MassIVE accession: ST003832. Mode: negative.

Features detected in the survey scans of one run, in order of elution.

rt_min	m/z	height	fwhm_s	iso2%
10.29	601.037	7.9e4	13	-
10.29	173.026	7.9e4	16	-
10.29	207.052	7.8e4	10	-
10.29	142.015	6.3e4	10	-
10.29	408.824	4.6e4	9	-
10.31	303.036	2.2e5	15	-
10.31	566.115	8.5e4	43	-
10.32	379.029	6.2e5	10	9
10.32	88.012	3.7e5	9	-
10.32	191.088	2.3e5	18	-
10.32	345.024	1.7e5	12	-
10.32	755.081	1.5e5	15	-
10.32	96.978	1.5e5	69	-
10.32	142.051	1.3e5	78	-
10.32	249.026	1.0e5	19	-
10.32	353.037	9.7e4	13	-
10.32	602.135	9.4e4	7	-
10.32	135.945	9.3e4	75	-
10.32	523.075	9.2e4	4	-
10.32	366.058	8.7e4	13	-
10.32	409.072	8.6e4	19	-
10.32	425.074	8.4e4	17	-
10.32	430.062	8.0e4	13	-
10.32	601.071	8.0e4	11	-
10.32	235.027	6.8e4	10	-
10.32	465.070	6.1e4	12	-
10.32	457.024	6.1e4	12	-
10.32	113.005	4.9e4	12	-
10.32	494.048	4.8e4	9	-
10.32	385.261	4.6e4	3	-
10.34	168.991	2.7e5	13	-
10.34	139.026	1.4e5	13	-
10.34	84.009	1.4e5	66	-
10.34	115.040	8.4e4	54	-
10.34	395.054	6.4e4	10	-
10.34	88.041	5.7e4	7	-
10.36	421.073	3.9e5	16	-
10.36	584.125	1.3e5	25	-
10.36	436.055	8.4e4	23	-
10.37	127.999	6.4e5	47	-
10.37	425.004	5.8e5	18	-
10.37	142.999	4.9e5	62	-
10.37	152.981	2.9e5	31	-
10.37	520.991	2.3e5	16	9
10.37	461.025	2.0e5	17	-
10.37	617.033	1.7e5	8	-
10.37	502.981	1.6e5	15	-
10.37	157.015	1.5e5	12	-
10.37	208.047	1.3e5	24	-
10.37	134.047	1.1e5	9	-
10.37	246.062	1.1e5	11	-
10.37	635.043	1.0e5	15	-
10.37	233.031	1.0e5	4	-
10.37	171.139	9.6e4	39	-
10.37	112.999	9.5e4	22	-
10.37	216.020	9.1e4	16	-
10.37	599.020	8.7e4	13	-
10.37	122.025	8.0e4	7	-
10.37	288.976	7.6e4	6	-
10.37	126.020	6.8e4	6	-
10.37	539.068	6.5e4	14	-
10.37	256.237	6.3e4	4	-
10.37	112.040	6.3e4	13	-
10.37	335.026	6.1e4	15	-
10.37	653.054	5.9e4	10	-
10.37	293.997	5.3e4	9	-
10.37	489.037	5.3e4	3	-
10.37	445.017	4.9e4	6	-
10.37	512.083	4.7e4	9	-
10.38	423.040	4.4e5	27	-
10.38	505.031	9.6e4	19	-
10.38	245.031	5.2e4	8	-
10.39	127.004	6.0e5	31	-
10.39	441.051	4.6e5	22	-
10.39	130.999	4.4e5	27	-
10.39	217.016	3.2e5	24	-
10.39	219.176	2.6e5	92	-
10.39	175.033	2.1e5	12	-
10.39	91.022	2.0e5	33	-
10.39	422.076	1.5e5	13	-
10.39	231.051	1.4e5	10	-
10.39	115.076	1.0e5	21	-
10.39	239.017	8.1e4	6	-
10.39	439.102	7.6e4	8	-
10.39	386.055	6.9e4	6	-
10.39	251.018	6.8e4	21	-
10.39	439.014	6.3e4	23	-
10.39	263.018	5.5e4	7	-
10.39	421.003	5.4e4	12	-
10.39	583.061	5.0e4	6	-
10.41	247.031	4.8e5	13	-
10.41	250.987	4.9e4	19	-
10.41	341.073	4.0e5	25	-
10.41	190.949	2.6e5	7	-
10.41	294.994	1.3e5	19	-
10.41	185.112	9.1e4	31	-
10.41	299.039	7.2e4	12	-
10.41	160.025	6.2e4	24	-
10.41	129.039	5.6e4	18	-
10.41	443.074	5.0e4	31	-
10.41	139.004	4.9e4	7	-
10.41	230.986	4.7e4	11	-
10.43	397.044	1.1e5	21	-
10.43	361.039	1.1e5	26	-
10.43	655.061	5.2e4	15	-
10.44	440.074	3.0e5	32	-
10.44	147.036	2.1e5	9	-
10.44	398.059	1.9e5	28	-
10.44	422.063	1.6e5	49	-
10.44	204.999	1.5e5	64	-
10.44	128.981	1.2e5	9	-
10.44	129.056	9.5e4	49	-
10.44	442.054	8.5e4	17	-
10.44	523.042	7.2e4	4	-
10.44	137.025	6.5e4	22	-
10.44	338.973	4.6e4	4	-
10.46	343.029	1.9e5	30	-
10.46	371.048	1.1e5	14	-
10.46	539.001	1.0e5	16	-
10.46	313.004	7.7e4	27	-
10.46	213.002	7.5e4	27	-
10.46	84.017	6.1e4	12	-
10.46	615.057	5.7e4	10	-
10.46	343.017	5.6e4	24	-
10.46	246.028	4.7e4	10	-
10.46	637.051	4.7e4	23	-
10.46	418.057	4.7e4	11	-
10.48	405.029	1.9e5	27	-
10.49	175.018	2.1e5	24	-
10.49	175.017	2.1e5	15	-
10.49	190.952	1.3e5	7	-
10.49	146.984	9.9e4	6	-
10.49	402.108	5.2e4	12	-
10.51	424.042	5.4e5	27	-
10.51	406.032	3.7e5	24	-
10.51	129.015	1.3e5	12	-
10.51	455.085	8.6e4	12	-
10.51	231.028	5.5e4	11	-
10.51	291.036	5.3e4	11	-
10.53	417.053	2.6e5	12	-
10.53	440.999	8.6e4	18	-
10.54	399.042	2.7e5	14	-
10.54	415.037	9.2e4	11	-
10.54	193.036	6.7e4	26	-
10.54	318.047	6.1e4	13	-
10.56	112.988	5.5e5	18	-
10.56	421.024	1.6e5	14	-
10.56	229.012	1.3e5	15	-
10.56	191.089	1.1e5	9	-
10.56	152.036	6.3e4	33	-
10.56	439.035	6.1e4	13	-
10.56	157.087	6.0e4	12	-
10.56	437.019	5.4e4	9	-
10.56	201.052	5.0e4	9	-
10.56	233.011	5.0e4	15	-
10.56	184.025	4.8e4	8	-
10.59	185.082	5.8e4	9	-
10.59	156.031	4.6e4	6	-
10.59	135.025	4.5e4	6	-
10.61	76.970	2.7e5	325	-
10.61	175.033	1.9e5	8	-
10.61	390.982	6.7e4	14	-
10.64	319.049	2.6e5	10	-
10.64	279.053	1.8e5	6	-
10.64	351.057	1.3e5	10	-
10.64	129.025	9.0e4	14	-
10.64	197.007	6.2e4	11	-
10.64	253.003	5.9e4	15	-
10.64	372.972	5.9e4	6	-
10.64	389.035	5.5e4	9	-
10.66	235.046	5.6e4	14	-
10.66	242.031	4.9e4	17	-
10.66	261.109	1.9e5	9	-
10.66	172.958	8.0e4	26	-
10.66	232.047	6.8e4	12	-
10.66	128.997	5.5e4	11	-
10.66	146.983	4.6e4	12	-
10.68	411.060	7.6e4	12	-
10.69	380.048	1.6e5	22	-
10.69	175.033	1.5e5	17	-
10.69	406.045	1.1e5	18	-
10.69	200.021	1.0e5	37	-
10.71	293.052	6.8e4	15	-
10.71	103.004	6.3e5	12	-
10.71	333.060	5.0e5	12	-
10.71	100.041	2.6e5	42	-
10.71	323.063	2.1e5	45	-
10.71	259.023	1.5e5	18	-
10.71	174.963	8.6e4	11	-
10.71	283.030	7.8e4	9	-
10.71	189.004	7.1e4	36	-
10.71	212.020	6.3e4	20	-
10.71	143.035	5.5e4	17	-
10.71	175.035	4.5e4	8	-
10.73	245.030	5.3e4	14	-
10.74	397.080	1.9e5	9	-
10.74	239.078	1.9e5	12	-
10.74	201.038	1.9e5	15	-
10.74	405.049	1.3e5	30	-
10.74	359.120	1.2e5	9	-
10.74	153.020	1.0e5	20	-
10.74	188.020	6.9e4	35	-
10.74	182.994	6.4e4	21	-
10.74	502.951	5.9e4	15	-
10.74	396.084	5.9e4	9	-
10.74	219.036	5.7e4	9	-
10.74	396.069	5.6e4	9	-
10.74	388.034	5.4e4	12	-
10.74	185.021	5.2e4	17	-
10.76	359.043	9.5e4	7	-
10.76	363.075	7.4e4	6	-
10.76	288.997	4.7e4	17	-
10.76	133.008	1.5e5	9	-
10.76	78.959	1.2e5	9	-
10.76	179.048	9.7e4	8	-
10.76	334.060	9.4e4	12	-
10.76	159.030	7.9e4	18	-
10.76	215.033	7.2e4	9	-
10.76	132.973	6.9e4	8	-
10.76	160.025	5.5e4	12	-
10.76	391.013	5.0e4	11	-
10.76	137.025	5.0e4	17	-
10.78	364.058	1.2e5	11	-
10.79	365.054	5.3e5	11	-
10.79	394.032	4.9e5	14	-
10.79	309.047	4.4e5	12	-
10.79	376.022	4.2e5	14	-
10.79	321.028	4.1e5	15	-
10.79	350.042	3.9e5	12	-
10.79	316.037	3.7e5	12	-
10.79	274.026	3.4e5	10	-
10.79	321.064	3.0e5	9	-
10.79	332.032	3.0e5	9	-
10.79	206.031	2.4e5	14	-
10.79	141.020	1.9e5	27	-
10.79	382.063	1.8e5	10	-
10.79	480.983	1.6e5	19	-
10.79	305.033	1.5e5	12	-
10.79	159.011	1.1e5	12	-
10.79	276.025	1.1e5	10	-
10.79	112.004	9.2e4	14	-
10.79	174.005	9.2e4	11	-
10.79	221.061	7.8e4	11	-
10.79	320.068	7.7e4	6	-
10.79	276.041	7.3e4	11	-
10.79	203.001	7.1e4	9	-
10.79	174.947	6.6e4	17	-
10.79	373.022	6.6e4	14	-
10.79	321.017	6.0e4	12	-
10.79	307.008	5.4e4	7	-
10.79	172.026	5.4e4	14	-
10.79	366.999	5.4e4	9	-
10.79	410.988	5.2e4	14	-
10.79	105.016	5.0e4	12	-
10.81	277.038	2.4e5	12	-
10.81	320.031	8.6e4	15	-
10.81	360.027	4.5e5	14	-
10.81	362.006	4.1e5	12	-
10.81	125.025	1.3e5	21	-
10.81	348.039	1.3e5	9	-
10.81	222.062	6.1e4	6	-
10.81	224.979	5.5e4	9	-
10.81	125.036	5.2e4	23	-
10.81	289.038	4.9e4	8	-
10.83	365.018	8.2e4	15	-
10.83	296.964	6.5e4	11	-
10.84	308.993	1.9e5	9	-
10.84	88.988	1.8e5	5	-
10.84	369.032	1.7e5	16	-
10.84	198.986	1.5e5	12	-
10.84	394.044	1.1e5	12	-
10.84	387.043	8.8e4	15	-
10.84	355.016	7.9e4	12	-
10.84	299.016	7.8e4	14	-
10.84	236.042	6.9e4	11	-
10.84	82.030	5.6e4	32	-
10.84	174.964	5.4e4	9	-
10.84	386.970	4.9e4	6	-
10.84	407.009	4.9e4	15	-
10.84	330.047	4.9e4	22	-
10.86	236.988	8.8e4	14	-
10.86	352.983	8.0e4	9	-
10.86	318.016	6.8e5	11	-
10.86	133.020	3.3e5	14	-
10.86	132.974	2.7e5	12	-
10.86	133.019	2.6e5	14	-
10.86	374.018	1.4e5	12	-
10.86	359.007	1.3e5	11	-
10.86	315.017	1.2e5	11	-
10.86	247.027	1.2e5	12	-
10.86	347.003	1.2e5	9	-
10.86	350.054	7.7e4	9	-
10.86	129.039	6.2e4	17	-
10.88	365.037	3.5e5	18	-
10.88	392.029	1.5e5	11	-
10.88	376.998	4.5e4	12	-
10.89	133.054	2.1e5	12	-
10.89	229.036	9.6e4	10	-
10.89	158.010	7.4e4	29	-
10.89	445.054	7.1e4	8	-
10.89	126.020	6.2e4	36	-
10.89	325.042	6.1e4	9	-
10.91	365.007	5.1e4	11	-
10.92	151.040	5.4e5	123	-
10.92	168.991	4.9e5	14	-
10.92	133.010	2.9e5	12	-
10.92	307.031	1.5e5	12	-
10.92	465.089	1.5e5	14	-
10.92	201.005	1.3e5	14	-
10.92	86.025	1.2e5	36	-
10.92	351.021	8.9e4	4	-
10.92	233.155	7.8e4	3	-
10.92	366.041	6.6e4	18	-
10.92	347.026	5.4e4	16	-
10.92	194.947	4.9e4	14	-
10.92	705.974	4.8e4	8	-
10.94	379.069	4.8e5	23	-
10.94	321.047	3.2e5	12	-
10.94	318.047	1.8e5	12	-
10.94	625.950	5.9e4	6	-
10.94	507.044	5.8e4	8	-
10.94	78.959	2.3e5	5	-
10.94	170.994	1.4e5	12	-
10.94	188.982	1.3e5	46	-
10.94	382.994	5.6e4	8	-
10.94	135.071	5.0e4	8	-
10.94	723.916	4.9e4	6	-
10.94	396.973	4.9e4	9	-
10.94	154.088	4.7e4	11	-
10.96	424.041	2.8e5	9	-
10.96	404.029	1.0e5	9	-
10.96	326.974	6.4e4	17	-
10.97	348.027	6.2e5	11	-
10.97	389.018	1.8e5	6	-
10.97	537.054	1.1e5	9	-
10.97	388.021	4.6e4	7	-
10.99	625.938	6.1e4	12	34
10.99	539.070	5.3e4	15	-
10.99	289.033	1.9e5	12	-
10.99	146.994	8.4e4	8	-
11.02	127.004	3.5e5	6	-
11.02	587.981	2.2e5	12	14
11.02	426.983	2.0e5	8	-
11.02	570.965	1.4e5	9	-
11.02	73.030	1.4e5	7	-
11.02	310.989	1.1e5	12	-
11.02	563.937	7.9e4	7	-
11.02	233.031	7.8e4	4	-
11.02	293.486	6.4e4	6	-
11.02	118.023	5.5e4	12	-
11.02	346.057	5.2e4	4	-
11.02	428.027	5.2e4	6	-
11.02	277.145	5.0e4	6	-
11.02	328.938	4.9e4	8	-
11.02	322.050	4.9e4	8	-
11.02	561.910	4.9e4	5	-
11.02	573.966	4.8e4	10	-
11.04	516.974	2.4e5	10	-
11.04	78.959	3.2e5	7	-
11.04	424.054	3.2e5	19	-
11.04	158.925	1.4e5	15	-
11.04	217.036	1.1e5	7	-
11.04	833.963	1.1e5	7	-
11.04	440.999	9.7e4	12	-
11.04	284.979	7.8e4	9	-
11.04	558.913	7.5e4	10	-
11.04	547.966	5.8e4	4	-
11.04	574.963	5.7e4	4	-
11.04	307.022	5.6e4	6	-
11.04	506.284	5.1e4	7	-
11.04	249.062	4.9e4	4	-
11.04	565.960	4.6e4	7	-
11.06	545.969	2.2e5	15	-
11.07	264.474	4.5e5	12	-
11.07	134.047	3.7e5	24	-
11.07	421.043	1.4e5	21	-
11.07	603.967	8.9e4	13	-
11.07	535.038	7.6e4	13	-
11.07	81.778	7.5e4	7	-
11.07	409.033	4.7e4	6	-
11.07	422.264	4.6e4	4	-
11.09	505.950	7.3e4	7	-
11.09	367.487	4.5e5	10	-
11.09	135.044	2.4e5	10	-
11.09	392.904	1.6e5	16	-
11.09	278.953	1.3e5	4	-
11.09	101.004	1.1e5	9	-
11.09	530.960	9.8e4	12	-
11.09	497.056	9.0e4	10	-
11.09	291.036	7.0e4	9	-
11.09	280.057	5.3e4	10	-
11.12	457.996	6.0e5	19	-
11.12	307.048	5.6e5	27	-
11.12	422.794	4.4e5	29	-
11.12	439.985	3.7e5	12	-
11.12	439.054	3.2e5	13	-
11.12	165.020	3.1e5	421	-
11.12	423.245	2.6e5	6	-
11.12	261.026	1.8e5	4	-
11.12	278.056	1.5e5	29	-
